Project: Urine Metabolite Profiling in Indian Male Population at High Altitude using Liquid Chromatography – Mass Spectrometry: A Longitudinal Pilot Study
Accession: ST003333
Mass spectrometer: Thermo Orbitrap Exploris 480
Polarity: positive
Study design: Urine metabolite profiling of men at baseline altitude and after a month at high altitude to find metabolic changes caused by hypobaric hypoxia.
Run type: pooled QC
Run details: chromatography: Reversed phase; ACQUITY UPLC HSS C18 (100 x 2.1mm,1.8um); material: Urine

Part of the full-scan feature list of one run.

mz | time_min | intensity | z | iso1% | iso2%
167.1067 | 6.88 | 6.9e6 | - | - | -
532.2214 | 6.88 | 6.5e6 | - | - | -
413.2174 | 6.88 | 5.4e6 | - | - | -
191.1431 | 6.88 | 5.2e6 | - | - | -
245.1174 | 6.88 | 5.1e6 | - | - | -
208.0969 | 6.88 | 5.0e6 | - | - | -
257.1749 | 6.88 | 4.0e6 | - | - | -
189.0944 | 6.88 | 3.9e6 | - | - | -
313.1647 | 6.88 | 3.1e6 | - | - | -
456.1867 | 6.88 | 3.0e6 | - | - | -
143.1067 | 6.88 | 2.7e6 | - | - | -
272.1858 | 6.88 | 2.4e6 | - | - | -
478.2651 | 6.90 | 1.7e7 | 1 | 18 | -
195.1380 | 6.90 | 1.4e7 | - | - | -
195.1016 | 6.90 | 1.3e7 | - | - | -
464.2493 | 6.90 | 1.2e7 | 1 | 38 | -
535.1925 | 6.90 | 1.1e7 | - | - | -
475.1601 | 6.90 | 9.7e6 | - | - | -
253.1800 | 6.90 | 7.6e6 | - | - | -
478.2284 | 6.90 | 7.1e6 | - | - | -
427.1966 | 6.90 | 7.0e6 | - | - | -
133.0648 | 6.90 | 5.5e6 | - | - | -
466.2648 | 6.90 | 5.2e6 | - | - | -
502.2286 | 6.90 | 4.9e6 | - | - | -
475.2647 | 6.90 | 4.3e6 | - | - | -
221.1901 | 6.90 | 4.3e6 | - | - | -
595.2500 | 6.90 | 4.2e6 | - | - | -
273.2061 | 6.90 | 3.7e6 | - | - | -
447.1976 | 6.90 | 3.6e6 | - | - | -
370.1864 | 6.90 | 3.5e6 | - | - | -
431.2280 | 6.90 | 3.4e6 | - | - | -
159.1169 | 6.90 | 3.1e6 | - | - | -
147.0803 | 6.90 | 2.9e6 | - | - | -
343.1753 | 6.90 | 2.9e6 | - | - | -
407.2108 | 6.90 | 2.8e6 | - | - | -
356.2070 | 6.90 | 2.5e6 | - | - | -
235.1694 | 6.91 | 2.1e7 | 1 | 17 | -
283.1654 | 6.91 | 1.9e7 | 1 | 12 | -
249.1122 | 6.91 | 1.7e7 | - | - | -
358.1500 | 6.91 | 1.7e7 | - | - | -
380.1918 | 6.91 | 1.1e7 | - | - | -
387.1654 | 6.91 | 4.5e6 | - | - | -
394.2076 | 6.91 | 4.5e6 | - | - | -
278.1423 | 6.91 | 3.9e6 | - | - | -
469.2047 | 6.91 | 3.7e6 | - | - | -
147.1169 | 6.91 | 3.2e6 | - | - | -
299.1855 | 6.91 | 3.0e6 | - | - | -
329.1961 | 6.91 | 2.5e6 | - | - | -
448.2179 | 6.93 | 1.0e7 | - | - | -
507.2805 | 6.93 | 9.9e6 | - | - | -
165.0911 | 6.93 | 8.9e6 | - | - | -
619.3957 | 6.93 | 7.1e6 | - | - | -
226.1439 | 6.93 | 6.5e6 | - | - | -
489.2698 | 6.93 | 5.3e6 | - | - | -
506.2024 | 6.93 | 4.9e6 | - | - | -
454.2076 | 6.93 | 4.5e6 | - | - | -
359.2068 | 6.93 | 3.9e6 | - | - | -
369.1546 | 6.93 | 3.0e6 | - | - | -
107.0855 | 6.93 | 3.0e6 | - | - | -
131.0856 | 6.93 | 2.8e6 | - | - | -
251.1279 | 6.95 | 2.0e7 | - | - | -
386.2539 | 6.95 | 1.6e7 | - | - | -
226.3713 | 6.95 | 1.2e7 | - | - | -
448.2543 | 6.95 | 9.8e6 | - | - | -
267.1219 | 6.95 | 6.9e6 | - | - | -
276.1629 | 6.95 | 6.9e6 | - | - | -
378.1761 | 6.95 | 5.6e6 | - | - | -
229.1258 | 6.95 | 4.9e6 | - | - | -
494.2598 | 6.95 | 3.8e6 | - | - | -
289.1647 | 6.95 | 3.8e6 | - | - | -
478.3010 | 6.95 | 3.7e6 | - | - | -
105.0699 | 6.95 | 3.5e6 | - | - | -
372.1480 | 6.95 | 3.2e6 | - | - | -
479.2492 | 6.95 | 2.9e6 | - | - | -
543.2803 | 6.96 | 1.7e7 | - | - | -
493.2392 | 6.96 | 1.1e7 | - | - | -
311.0553 | 6.96 | 8.4e6 | - | - | -
219.1744 | 6.96 | 7.8e6 | - | - | -
310.2235 | 6.96 | 7.8e6 | - | - | -
241.1435 | 6.96 | 7.6e6 | - | - | -
301.2146 | 6.96 | 5.6e6 | - | - | -
269.1384 | 6.96 | 4.2e6 | - | - | -
396.2383 | 6.96 | 3.5e6 | - | - | -
455.1895 | 6.96 | 2.7e6 | - | - | -
449.2383 | 6.96 | 2.7e6 | - | - | -
429.2122 | 6.98 | 1.8e7 | 1 | 21 | -
446.2386 | 6.98 | 1.8e7 | 1 | 30 | -
246.1523 | 6.98 | 1.2e7 | - | - | -
422.2023 | 6.98 | 1.1e7 | - | - | -
463.1924 | 6.98 | 1.1e7 | - | - | -
433.2072 | 6.98 | 1.0e7 | - | - | -
496.2756 | 6.98 | 8.2e6 | - | - | -
219.1380 | 6.98 | 6.9e6 | - | - | -
522.2911 | 6.98 | 6.7e6 | - | - | -
201.1274 | 6.98 | 6.2e6 | - | - | -
444.2959 | 6.98 | 5.6e6 | - | - | -
423.1653 | 6.98 | 5.5e6 | - | - | -
550.3224 | 6.98 | 4.6e6 | - | - | -
632.3636 | 7.00 | 1.5e7 | - | - | -
130.0499 | 7.00 | 9.8e6 | - | - | -
